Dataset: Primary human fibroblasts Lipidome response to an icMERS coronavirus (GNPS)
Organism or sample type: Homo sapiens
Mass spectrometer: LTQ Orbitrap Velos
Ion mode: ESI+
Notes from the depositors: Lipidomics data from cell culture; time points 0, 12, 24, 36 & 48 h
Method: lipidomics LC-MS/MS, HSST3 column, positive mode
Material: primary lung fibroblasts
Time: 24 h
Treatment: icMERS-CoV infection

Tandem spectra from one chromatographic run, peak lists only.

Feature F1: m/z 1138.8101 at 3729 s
(498.526 316) / (503.417 388) / (528.551 367) / (601.806 255) / (741.752 351) / (743.383 357) / (976.907 289) / (1039.075 265) / (1075.051 285) / (1079.192 469)
(1080.513 305) / (1095.282 387) / (1099.754 299) / (1120.962 999)

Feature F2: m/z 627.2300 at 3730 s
(149.045 833) / (151.041 253) / (221.084 789) / (222.084 516) / (223.080 425) / (225.043 999) / (226.043 582) / (227.039 589) / (239.094 590) / (240.095 339)
(241.091 311) / (299.061 279) / (300.062 285) / (301.058 260)

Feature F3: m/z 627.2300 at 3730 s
(221.106 190) / (222.097 165) / (223.087 147) / (295.135 140) / (296.157 195) / (297.154 179) / (298.159 141) / (370.194 176) / (371.206 195) / (372.190 221)
(446.196 116) / (520.202 78) / (608.713 132) / (610.182 999)

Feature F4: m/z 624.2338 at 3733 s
(149.045 604) / (167.055 169) / (207.032 72) / (209.012 43) / (221.084 999) / (225.042 944) / (239.094 667) / (281.051 250) / (295.103 370) / (299.061 430)
(313.114 61) / (355.069 97) / (359.027 55) / (369.121 109)

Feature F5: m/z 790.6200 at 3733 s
(184.073 999) / (185.076 234) / (186.077 115)

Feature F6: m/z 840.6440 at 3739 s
(183.993 999) / (184.957 74) / (469.570 118) / (470.658 69) / (655.669 443) / (781.667 49) / (822.783 246)

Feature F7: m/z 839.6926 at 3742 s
(184.021 999) / (184.866 52) / (468.653 148) / (469.558 295) / (470.684 135) / (654.737 224) / (698.722 51) / (699.913 37) / (780.748 64) / (781.754 37)
(792.675 38) / (821.841 362)

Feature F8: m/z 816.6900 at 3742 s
(125.000 76) / (184.073 999) / (185.077 248) / (186.077 150)

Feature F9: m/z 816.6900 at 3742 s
(184.048 999) / (185.013 319) / (186.042 157) / (631.660 86) / (757.768 41) / (798.793 383)

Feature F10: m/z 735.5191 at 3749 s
(184.073 999) / (185.077 244) / (186.078 92) / (264.268 47) / (565.343 40) / (621.409 32)

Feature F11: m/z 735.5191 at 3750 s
(184.023 999) / (184.987 352) / (185.950 79) / (551.546 110) / (595.736 87) / (611.806 68) / (612.745 392) / (663.654 195) / (677.506 840) / (678.585 98)
(701.658 335) / (717.814 169) / (718.725 369) / (719.771 352)

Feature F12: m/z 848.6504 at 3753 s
(184.050 976) / (184.868 33) / (663.774 81) / (707.762 999) / (789.723 92) / (830.834 44)

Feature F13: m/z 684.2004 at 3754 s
(149.045 305) / (167.055 85) / (221.084 332) / (225.042 303) / (239.094 215) / (281.051 103) / (285.009 223) / (299.061 166) / (341.017 509) / (355.069 536)
(359.028 999) / (400.984 101) / (403.203 70) / (429.088 260)

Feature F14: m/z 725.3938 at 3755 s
(333.394 271) / (340.062 219) / (351.417 999) / (707.557 155) / (708.474 530)

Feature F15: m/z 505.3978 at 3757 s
(109.079 37) / (137.094 47) / (151.148 92) / (165.028 56) / (193.132 80) / (281.301 62) / (378.141 44) / (379.384 61) / (393.480 45) / (421.442 74)
(446.486 48) / (447.453 67) / (487.574 999) / (488.482 81)

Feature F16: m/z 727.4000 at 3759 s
(333.368 241) / (334.391 90) / (335.390 153) / (340.002 127) / (341.010 156) / (342.029 158) / (351.340 979) / (352.392 596) / (353.394 609) / (596.793 93)
(670.650 37) / (708.383 42) / (709.609 346) / (710.522 999)

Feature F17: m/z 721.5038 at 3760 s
(184.029 999) / (185.015 80) / (579.626 133) / (580.654 174) / (660.699 38) / (665.650 44) / (685.847 80) / (686.812 42) / (702.779 141) / (703.730 183)
(704.660 68)

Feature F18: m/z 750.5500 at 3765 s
(184.100 999) / (185.154 214) / (186.086 87) / (364.345 185) / (387.363 49) / (390.337 123) / (392.366 62) / (609.732 47) / (626.712 382) / (732.764 123)

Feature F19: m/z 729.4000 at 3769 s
(342.151 152) / (343.155 136) / (351.429 265) / (352.437 550) / (390.379 349) / (391.442 130) / (552.671 180) / (612.765 79) / (669.592 163) / (670.726 104)
(697.810 97) / (710.801 251) / (711.872 999) / (712.568 699)

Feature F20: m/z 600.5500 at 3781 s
(264.261 999) / (278.279 129) / (383.399 142) / (415.422 69) / (439.482 106) / (470.255 43) / (470.888 43) / (540.619 39) / (542.612 66) / (544.623 52)
(565.720 119) / (581.856 80) / (582.634 340) / (583.651 309)

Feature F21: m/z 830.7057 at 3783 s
(184.073 999) / (185.077 208) / (186.077 107)

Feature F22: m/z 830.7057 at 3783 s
(184.005 93) / (645.757 40) / (668.765 999) / (689.707 44) / (771.106 32) / (771.778 71) / (787.779 105) / (812.885 129)

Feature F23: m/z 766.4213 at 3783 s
(184.073 425) / (236.237 70) / (252.268 126) / (264.268 999) / (282.279 99) / (588.606 49) / (625.518 45)

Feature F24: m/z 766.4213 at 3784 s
(184.079 103) / (264.249 655) / (378.339 85) / (406.369 69) / (586.676 999) / (588.732 190) / (604.723 247) / (625.623 694) / (641.795 81) / (707.696 84)
(723.694 96) / (747.822 52) / (748.740 145) / (749.718 139)

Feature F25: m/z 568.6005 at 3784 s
(267.304 331) / (268.286 342) / (296.333 189) / (300.372 680) / (549.708 780) / (550.702 999) / (551.679 369)

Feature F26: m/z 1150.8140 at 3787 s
(313.184 360) / (472.469 569) / (513.458 461) / (541.488 377) / (548.475 632) / (711.779 431) / (874.056 716) / (930.828 375) / (977.630 399) / (996.922 507)
(1009.853 503) / (1090.866 460) / (1115.369 999) / (1133.273 647)

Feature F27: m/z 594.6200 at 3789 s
(282.279 8) / (295.299 6) / (296.331 15) / (309.326 29) / (310.309 135) / (311.314 139) / (324.362 15) / (327.337 38) / (328.339 43) / (338.341 15)
(352.392 7) / (366.372 6) / (576.606 38) / (594.617 999)

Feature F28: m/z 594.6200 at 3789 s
(310.363 999) / (311.340 150) / (327.353 466) / (328.399 265) / (575.710 124) / (576.737 558) / (577.701 63)

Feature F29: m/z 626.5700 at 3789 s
(250.250 69) / (264.268 999) / (278.284 226) / (580.594 47) / (590.593 57) / (607.659 326) / (608.670 68)

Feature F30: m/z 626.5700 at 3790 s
(264.272 208) / (278.273 53) / (295.054 54) / (296.190 54) / (297.331 55) / (341.416 55) / (371.159 62) / (495.658 179) / (570.554 63) / (590.700 60)
(591.652 134) / (607.821 520) / (608.852 999) / (609.801 211)

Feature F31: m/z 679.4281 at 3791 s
(95.086 49) / (184.073 100) / (247.835 31) / (368.667 34) / (450.276 31) / (455.180 116) / (459.111 32) / (488.571 32) / (511.242 999) / (567.361 67)
(619.661 42) / (623.410 62) / (670.562 38)

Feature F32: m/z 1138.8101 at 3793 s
(430.359 217) / (483.491 200) / (498.472 507) / (535.597 165) / (606.586 259) / (649.385 220) / (656.978 187) / (746.662 193) / (922.982 234) / (1063.417 212)
(1081.015 393) / (1105.107 168) / (1120.988 999) / (1122.271 171)

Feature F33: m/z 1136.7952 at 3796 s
(279.329 674) / (509.459 630) / (529.396 577) / (629.660 437) / (630.932 950) / (649.718 563) / (972.873 537) / (974.975 532) / (1007.481 503) / (1037.129 418)
(1103.584 533) / (1118.506 397) / (1119.109 999) / (1119.901 712)

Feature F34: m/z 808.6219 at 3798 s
(184.052 85) / (294.339 35) / (392.353 999) / (417.408 458) / (628.816 49) / (667.703 140) / (749.645 149) / (790.748 204)

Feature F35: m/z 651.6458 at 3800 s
(282.338 65) / (300.367 47) / (368.430 38) / (588.742 36) / (593.636 788) / (594.483 38) / (595.597 57) / (615.706 31) / (616.744 61) / (632.682 257)
(633.760 999) / (634.717 980) / (635.705 31)

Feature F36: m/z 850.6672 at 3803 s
(184.043 564) / (667.716 50) / (709.718 999) / (790.788 280) / (791.733 676)

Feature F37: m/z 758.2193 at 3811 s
(149.045 610) / (167.055 181) / (184.073 775) / (221.084 366) / (225.042 311) / (239.094 239) / (281.051 579) / (299.061 999) / (341.017 374) / (344.976 188)
(355.069 443) / (359.028 728) / (415.036 517) / (429.088 171)

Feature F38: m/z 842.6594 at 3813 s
(184.091 999) / (185.067 30) / (657.699 161) / (782.949 58) / (783.743 121) / (799.742 36) / (824.924 98)

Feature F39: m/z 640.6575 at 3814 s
(312.385 35) / (440.532 88) / (454.558 79) / (492.700 33) / (510.677 91) / (520.732 30) / (524.666 113) / (538.693 114) / (552.708 119) / (566.722 97)
(580.720 68) / (594.745 35) / (604.761 57) / (622.799 999)

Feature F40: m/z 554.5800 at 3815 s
(145.118 46) / (173.147 241) / (201.136 788) / (219.175 60) / (243.264 30) / (309.293 56) / (479.587 106) / (499.504 33) / (501.605 112) / (518.565 48)
(519.705 299) / (535.735 139) / (536.678 310) / (537.633 999)

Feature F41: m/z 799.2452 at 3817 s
(184.166 468) / (659.729 999) / (740.690 44) / (741.660 166) / (742.890 50) / (757.712 65) / (781.963 111) / (782.827 82) / (783.542 32)

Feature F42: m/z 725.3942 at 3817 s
(333.365 286) / (340.026 238) / (351.363 999) / (364.335 117) / (365.317 38) / (666.682 43) / (669.591 73) / (706.792 146) / (708.214 769)

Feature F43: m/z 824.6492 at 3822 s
(184.060 352) / (641.767 44) / (683.703 236) / (764.746 277) / (765.727 999)

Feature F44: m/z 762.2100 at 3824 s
(149.045 124) / (184.073 999) / (185.077 90) / (221.084 55) / (225.043 47) / (281.050 57) / (283.048 67) / (299.061 99) / (300.062 66) / (301.058 124)
(343.015 50) / (357.067 57) / (361.026 99) / (417.034 75)

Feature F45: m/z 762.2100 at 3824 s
(184.050 762) / (281.053 514) / (282.076 366) / (283.054 795) / (284.063 242) / (285.035 177) / (430.186 152) / (431.134 566) / (432.139 263) / (433.212 319)
(504.328 204) / (505.206 784) / (506.185 605) / (507.175 999)

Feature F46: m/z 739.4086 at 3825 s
(340.033 192) / (347.404 285) / (365.412 999) / (378.340 35) / (608.804 140) / (683.718 37) / (721.069 85) / (722.272 698)

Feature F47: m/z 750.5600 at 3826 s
(184.025 999) / (184.971 308) / (186.066 90) / (361.248 60) / (364.245 435) / (387.312 211) / (390.334 385) / (392.331 161) / (609.684 68) / (626.677 457)
(707.683 47) / (731.933 75) / (732.722 296) / (733.744 64)

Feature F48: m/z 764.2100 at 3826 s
(149.044 40) / (184.073 999) / (185.076 149) / (301.058 66) / (361.025 32) / (419.033 35) / (640.598 73)

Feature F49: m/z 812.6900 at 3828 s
(184.132 251) / (627.770 189) / (632.917 148) / (650.770 39) / (671.875 44) / (725.627 119) / (753.615 373) / (756.663 44) / (794.785 999)

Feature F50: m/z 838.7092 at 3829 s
(184.035 117) / (653.627 344) / (655.646 118) / (658.810 30) / (697.745 57) / (761.673 59) / (778.712 55) / (779.713 999) / (791.642 76) / (820.806 154)

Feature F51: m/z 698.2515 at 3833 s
(149.045 643) / (167.055 197) / (207.032 64) / (221.084 999) / (225.043 874) / (239.095 653) / (281.051 334) / (295.103 451) / (299.062 537) / (311.294 168)
(312.298 126) / (313.114 79) / (355.070 118) / (369.122 208)

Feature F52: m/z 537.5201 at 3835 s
(141.082 30) / (225.247 48) / (281.242 437) / (282.213 195) / (297.266 57) / (309.374 43) / (504.142 258) / (509.700 50) / (520.038 999)

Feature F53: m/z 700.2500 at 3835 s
(149.045 847) / (221.084 999) / (222.084 257) / (223.080 295) / (225.042 860) / (226.042 212) / (227.038 262) / (239.094 636) / (241.091 211) / (281.051 238)
(295.102 351) / (297.100 224) / (299.061 430) / (301.059 263)

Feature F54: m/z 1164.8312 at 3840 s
(389.283 357) / (498.376 438) / (520.654 258) / (538.035 246) / (560.616 437) / (562.482 283) / (590.656 260) / (908.960 238) / (1091.185 373) / (1121.272 252)
(1129.252 691) / (1133.214 364) / (1146.554 579) / (1147.177 999)

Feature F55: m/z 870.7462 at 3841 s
(125.000 32) / (184.073 999) / (185.077 182) / (186.077 63) / (264.268 216) / (632.628 36)

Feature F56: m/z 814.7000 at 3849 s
(184.086 999) / (185.032 150) / (629.621 192) / (634.864 53) / (673.806 136) / (755.803 33) / (796.814 964)

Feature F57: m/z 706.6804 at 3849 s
(184.054 999) / (185.004 62) / (520.754 58) / (565.670 262) / (579.436 355) / (580.530 335) / (630.646 482) / (648.704 926) / (649.517 63) / (650.792 70)
(671.813 88) / (687.728 127) / (688.767 669) / (689.725 282)

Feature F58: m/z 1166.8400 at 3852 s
(556.278 167) / (605.678 218) / (804.902 182) / (867.708 173) / (910.926 125) / (1036.574 159) / (1051.151 189) / (1062.780 162) / (1078.216 133) / (1107.097 250)
(1131.067 156) / (1132.787 160) / (1135.130 159) / (1149.057 999)

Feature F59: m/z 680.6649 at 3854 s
(381.377 50) / (383.392 155) / (407.420 70) / (409.451 71) / (568.495 49) / (575.632 129) / (593.759 168) / (604.681 154) / (622.843 379) / (624.337 275)
(644.770 116) / (645.698 64) / (662.750 999) / (663.730 309)

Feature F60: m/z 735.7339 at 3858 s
(184.034 999) / (185.022 165) / (593.820 56) / (594.672 759) / (630.761 66) / (648.735 157) / (653.693 41) / (675.666 49) / (677.795 45) / (691.776 48)
(703.814 54) / (716.835 141) / (717.812 320) / (718.767 143)

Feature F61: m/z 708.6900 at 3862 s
(95.086 36) / (106.891 30) / (140.107 45) / (184.073 999) / (185.077 214) / (186.077 97) / (227.201 32) / (551.329 71) / (607.387 103) / (652.488 33)

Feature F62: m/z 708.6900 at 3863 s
(184.055 152) / (582.548 119) / (632.788 167) / (645.826 94) / (648.839 97) / (650.701 338) / (652.697 128) / (661.880 98) / (663.412 473) / (672.622 138)
(673.734 343) / (689.978 356) / (690.845 936) / (691.768 999)

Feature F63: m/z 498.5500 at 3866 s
(479.811 999) / (480.853 44)

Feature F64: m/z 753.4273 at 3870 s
(340.060 165) / (361.432 325) / (379.427 999) / (734.901 42) / (735.860 100) / (736.521 404)

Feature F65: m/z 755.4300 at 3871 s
(340.062 205) / (341.168 97) / (342.062 193) / (363.433 290) / (379.416 999) / (380.433 509) / (381.440 805) / (614.763 75) / (624.747 63) / (695.630 90)
(698.682 99) / (736.796 90) / (737.938 623) / (738.595 830)

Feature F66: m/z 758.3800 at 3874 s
(149.045 51) / (184.073 999) / (221.084 34) / (281.051 67) / (299.061 104) / (339.289 96) / (341.017 31) / (355.069 50) / (359.028 67) / (415.036 63)
(429.088 30) / (758.382 227)

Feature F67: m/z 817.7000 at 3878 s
(184.030 999) / (185.008 256) / (186.039 81) / (799.794 330)

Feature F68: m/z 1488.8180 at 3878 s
(559.648 304) / (599.772 346) / (689.530 366) / (840.671 317) / (863.377 416) / (1232.645 811) / (1286.912 344) / (1301.454 543) / (1311.387 418) / (1382.677 699)
(1470.414 999) / (1471.414 582) / (1472.320 453) / (1480.817 395)

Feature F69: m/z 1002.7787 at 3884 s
(137.096 48) / (137.821 53) / (184.073 154) / (189.966 51) / (224.978 131) / (264.986 53) / (265.987 171) / (266.989 999) / (433.961 62) / (445.264 51)
(481.219 48) / (601.618 58) / (614.437 52) / (716.520 49)

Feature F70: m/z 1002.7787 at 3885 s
(267.056 52) / (532.479 55) / (629.739 134) / (660.741 403) / (678.914 69) / (873.000 45) / (928.936 46) / (942.882 144) / (944.860 53) / (967.071 62)
(970.992 49) / (984.325 133) / (984.954 999) / (985.917 132)

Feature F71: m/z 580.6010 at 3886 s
(167.075 37) / (312.347 38) / (313.349 64) / (314.307 40) / (323.343 34) / (522.610 32) / (527.624 130) / (534.641 42) / (545.607 999) / (546.566 36)
(561.671 64) / (562.705 349) / (563.639 397)

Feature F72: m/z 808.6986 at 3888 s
(184.073 356) / (252.268 124) / (264.268 999) / (265.272 43) / (266.284 117) / (278.284 946) / (279.287 39) / (282.279 113) / (292.300 35) / (296.294 116)
(628.638 37) / (630.654 83) / (646.649 48)

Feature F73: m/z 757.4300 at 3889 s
(184.030 139) / (342.142 90) / (343.084 112) / (362.426 141) / (379.464 152) / (380.446 290) / (382.460 160) / (625.871 113) / (640.783 242) / (697.779 222)
(698.705 157) / (738.739 424) / (739.808 999) / (740.531 589)

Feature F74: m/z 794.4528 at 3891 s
(184.073 316) / (252.268 114) / (264.268 999) / (282.279 100) / (616.638 47) / (632.632 33)

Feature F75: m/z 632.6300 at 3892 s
(262.272 343) / (263.281 387) / (264.259 170) / (266.280 38) / (280.284 45) / (281.292 50) / (284.320 48) / (366.401 43) / (601.776 85) / (602.771 142)
(613.078 34) / (613.792 535) / (614.727 999) / (615.507 34)

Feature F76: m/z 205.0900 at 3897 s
(94.993 124) / (109.050 148) / (121.123 282) / (135.133 439) / (145.190 198) / (147.110 246) / (149.028 999) / (155.811 64) / (163.100 483) / (164.044 107)
(164.844 59) / (177.009 73) / (187.216 569) / (188.090 141)

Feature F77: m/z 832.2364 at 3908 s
(149.045 333) / (167.055 97) / (184.073 115) / (221.084 390) / (225.042 194) / (239.094 248) / (281.051 290) / (285.009 241) / (299.061 489) / (341.017 135)
(344.975 100) / (355.069 999) / (359.028 278) / (415.036 225)

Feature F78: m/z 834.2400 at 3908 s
(149.045 600) / (184.073 240) / (221.084 587) / (225.042 313) / (239.094 319) / (281.051 392) / (285.009 330) / (299.061 679) / (300.062 220) / (301.058 253)
(355.069 999) / (356.070 495) / (357.067 726) / (359.028 298)

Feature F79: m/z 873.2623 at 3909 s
(184.089 156) / (599.688 223) / (687.672 357) / (688.813 92) / (785.834 114) / (797.033 59) / (813.127 248) / (813.762 999) / (814.786 607) / (815.684 69)
(836.768 93) / (854.924 861) / (856.030 263) / (864.591 77)

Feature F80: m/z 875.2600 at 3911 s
(184.110 316) / (594.553 140) / (689.878 285) / (690.813 394) / (733.807 999) / (734.818 560) / (814.909 185) / (815.760 470) / (816.921 495) / (831.842 655)
(832.762 533) / (840.248 174) / (857.168 264) / (858.082 209)

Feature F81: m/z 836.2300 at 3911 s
(149.045 600) / (184.073 702) / (221.084 467) / (239.094 328) / (299.061 446) / (300.062 294) / (301.059 445) / (355.069 639) / (356.070 554) / (357.067 999)
(358.067 374) / (361.025 270) / (417.034 268) / (652.598 373)

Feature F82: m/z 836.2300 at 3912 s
(281.067 154) / (282.076 125) / (283.060 179) / (355.102 457) / (356.097 443) / (357.099 999) / (358.072 351) / (359.106 290) / (431.135 163) / (505.200 170)
(507.219 142) / (776.777 424) / (777.704 201) / (819.162 153)

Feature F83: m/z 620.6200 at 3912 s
(250.252 361) / (251.256 458) / (252.257 125) / (253.271 105) / (264.268 708) / (265.271 999) / (266.274 339) / (268.263 59) / (269.266 105) / (282.279 148)
(283.282 214) / (284.284 82) / (298.310 55) / (602.618 213)

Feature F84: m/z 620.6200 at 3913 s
(250.308 87) / (251.303 107) / (252.289 39) / (264.313 146) / (266.308 90) / (590.754 134) / (601.847 119) / (602.731 999)

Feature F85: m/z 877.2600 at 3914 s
(184.085 999) / (691.844 60) / (694.039 77) / (694.758 88) / (735.807 449) / (736.828 556) / (817.688 331) / (818.824 269) / (827.881 51) / (833.824 295)
(834.900 127) / (837.914 50) / (859.095 182) / (859.905 436)

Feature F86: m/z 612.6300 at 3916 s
(191.034 69) / (262.227 584) / (264.259 271) / (355.103 457) / (356.121 369) / (357.088 999) / (358.002 82) / (373.126 69) / (524.710 66) / (559.744 61)
(577.656 90) / (579.073 112) / (594.644 282) / (595.549 156)

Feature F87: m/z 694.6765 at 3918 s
(352.395 30) / (395.359 33) / (618.774 79) / (621.853 32) / (631.773 30) / (635.904 48) / (636.704 265) / (638.694 56) / (658.831 74) / (659.690 161)
(675.770 123) / (676.813 867) / (677.793 999)

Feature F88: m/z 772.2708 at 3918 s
(147.065 44) / (149.045 589) / (167.055 186) / (184.073 528) / (207.032 58) / (221.084 999) / (225.042 809) / (239.094 660) / (281.051 306) / (295.103 353)
(299.061 490) / (313.113 68) / (355.069 153) / (369.121 143)

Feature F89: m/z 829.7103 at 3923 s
(184.096 999) / (185.079 118) / (687.969 44) / (688.834 77) / (689.796 671) / (771.005 30) / (771.744 121) / (787.769 39) / (812.063 44) / (812.916 437)

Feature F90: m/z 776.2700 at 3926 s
(184.098 865) / (221.117 442) / (222.057 335) / (223.084 411) / (295.087 333) / (296.127 351) / (297.150 569) / (369.214 259) / (370.208 243) / (371.184 632)
(372.163 312) / (373.176 239) / (392.376 344) / (759.188 999)

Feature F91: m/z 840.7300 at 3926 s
(125.000 31) / (146.981 121) / (184.073 999) / (185.077 47) / (207.998 30) / (656.627 67) / (657.631 300) / (775.530 31) / (781.623 180)
